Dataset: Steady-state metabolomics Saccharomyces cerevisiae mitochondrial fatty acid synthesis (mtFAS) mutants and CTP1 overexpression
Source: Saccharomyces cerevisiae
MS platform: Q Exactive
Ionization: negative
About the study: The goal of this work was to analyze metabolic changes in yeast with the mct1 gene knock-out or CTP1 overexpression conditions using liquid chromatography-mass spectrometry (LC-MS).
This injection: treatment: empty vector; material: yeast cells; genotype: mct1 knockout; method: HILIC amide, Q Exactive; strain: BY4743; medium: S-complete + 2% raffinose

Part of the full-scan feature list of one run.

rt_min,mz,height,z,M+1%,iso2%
11.02,106.041,3.0e6,-,-,-
11.03,325.991,3.0e6,1,15,-
11.03,82.030,1.9e6,-,-,-
11.03,111.020,1.9e6,-,-,-
11.03,147.043,4.2e6,-,-,-
11.03,101.025,1.9e6,-,-,-
11.03,109.041,2.2e6,-,-,-
11.03,315.069,1.7e6,-,-,-
11.03,289.013,1.4e6,-,-,-
11.04,262.002,3.5e6,-,-,-
11.04,306.058,2.7e6,-,-,-
11.04,160.007,2.6e6,-,-,-
11.04,114.020,9.0e6,-,-,-
11.04,246.043,6.6e6,-,-,-
11.04,464.044,2.6e6,-,-,-
11.05,254.078,9.2e6,-,-,-
11.05,143.046,2.9e6,-,-,-
11.05,506.137,1.4e6,-,-,-
11.05,162.041,5.7e6,-,-,-
11.05,306.062,2.3e6,-,-,-
11.05,179.046,2.2e6,-,-,-
11.06,129.043,2.2e6,-,-,-
11.06,129.033,2.0e6,-,-,-
11.06,106.041,2.0e6,-,-,-
11.06,130.040,3.2e6,-,-,-
11.06,128.031,2.6e6,-,-,-
11.06,344.032,2.0e6,-,-,-
11.06,112.938,6.9e6,-,-,-
11.07,148.050,7.6e6,-,-,-
11.07,328.058,3.3e6,-,-,-
11.07,350.016,3.2e6,-,-,-
11.07,255.081,1.8e6,-,-,-
11.08,177.034,2.6e6,-,-,-
11.08,104.037,1.3e6,-,-,-
11.08,146.065,2.4e6,-,-,-
11.09,359.030,2.6e6,-,-,-
11.09,129.043,1.8e6,-,-,-
11.09,84.046,1.3e6,-,-,-
11.10,357.035,7.7e6,-,-,-
11.10,288.120,3.6e6,-,-,-
